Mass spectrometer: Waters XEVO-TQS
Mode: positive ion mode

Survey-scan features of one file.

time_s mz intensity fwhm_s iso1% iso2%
15 535.693 2.4e7 10 - -
16 240.330 2.3e7 15 - -
17 240.074 2.4e7 11 - -
17 515.914 2.2e7 14 - -
18 833.138 2.7e7 67 - -
18 240.010 2.3e7 10 - -
18 833.714 2.3e7 24 - -
21 833.586 2.2e7 11 - -
22 487.749 2.8e7 29 - -
23 694.756 2.4e7 18 - -
29 686.563 2.5e7 11 - -
29 612.377 2.5e7 27 - -
32 536.269 2.5e7 11 - -
34 694.820 2.4e7 10 - -
37 240.202 2.6e7 31 - -
37 712.550 2.5e7 13 - -
37 303.644 2.5e7 7 - -
37 240.394 2.4e7 9 - -
40 834.098 2.4e7 13 - -
40 834.034 2.3e7 22 - -
42 240.330 2.7e7 46 - -
43 734.376 2.6e7 43 - -
43 686.563 2.4e7 23 - -
45 832.306 2.6e7 27 - -
45 612.377 2.4e7 13 - -
46 585.109 2.2e7 8 - -
50 833.778 2.4e7 9 - -
51 515.914 2.4e7 10 - -
54 715.302 2.5e7 23 - -
55 694.756 2.5e7 18 - -
57 833.970 2.8e7 33 - -
57 834.034 2.6e7 6 - -
57 694.820 2.4e7 17 - -
62 686.435 2.7e7 56 - -
62 535.757 2.4e7 29 - -
62 832.498 2.3e7 14 - -
63 303.644 3.2e7 9 - -
63 535.693 2.4e7 35 - -
63 832.370 2.3e7 18 - -
65 585.109 2.3e7 9 - -
67 832.562 2.7e7 56 - -
67 612.377 2.5e7 16 - -
70 240.074 2.5e7 18 - -
71 712.550 2.6e7 25 - -
71 326.433 2.1e7 10 - -
73 694.756 2.2e7 11 - -
74 240.458 2.2e7 8 - -
75 240.394 2.5e7 18 - -
75 327.394 2.3e7 11 - -
77 388.400 2.1e7 8 - -
79 388.208 2.4e7 7 - -
79 388.464 2.3e7 10 - -
79 239.882 2.1e7 9 - -
79 388.016 2.1e7 6 - -
79 388.528 2.1e7 7 - -
79 174.965 1.8e7 6 - -
79 326.241 1.6e7 5 - -
80 515.978 1.9e7 6 - -
80 387.888 1.7e7 5 - -
81 515.914 2.3e7 8 - -
81 387.952 1.9e7 7 - -
83 758.571 2.9e7 9 - -
83 758.507 2.9e7 7 - -
83 758.379 2.8e7 8 - -
83 760.107 2.8e7 6 - -
85 452.990 1.3e8 19 - -
85 452.926 1.3e8 18 - -
85 452.862 1.3e8 18 - -
85 452.798 1.3e8 18 - -
85 452.734 1.3e8 18 - -
85 452.670 1.3e8 17 - -
85 452.606 1.3e8 17 - -
85 453.054 1.3e8 19 - -
85 453.118 1.3e8 19 - -
85 453.310 1.3e8 18 - -
85 453.246 1.3e8 18 - -
85 453.182 1.3e8 19 - -
85 453.374 1.3e8 17 - -
85 453.438 1.2e8 7 - -
85 149.100 7.3e7 6 - -
85 610.073 7.3e7 10 - -
85 414.966 7.2e7 7 - -
85 149.036 7.1e7 7 - -
85 415.158 7.0e7 6 - -
85 149.164 7.0e7 8 - -
85 609.817 6.7e7 10 - -
85 148.972 6.7e7 7 - -
85 453.950 6.4e7 7 - -
85 148.652 6.4e7 6 - -
85 415.286 6.4e7 6 - -
85 148.908 6.3e7 6 - -
85 453.630 6.3e7 7 - -
85 415.350 6.3e7 6 - -
85 454.078 6.3e7 6 - -
85 454.142 6.2e7 6 - -
85 454.014 6.2e7 8 - -
85 453.822 6.0e7 6 - -
85 453.886 6.0e7 6 - -
85 453.694 5.9e7 7 - -
85 453.758 5.9e7 6 - -
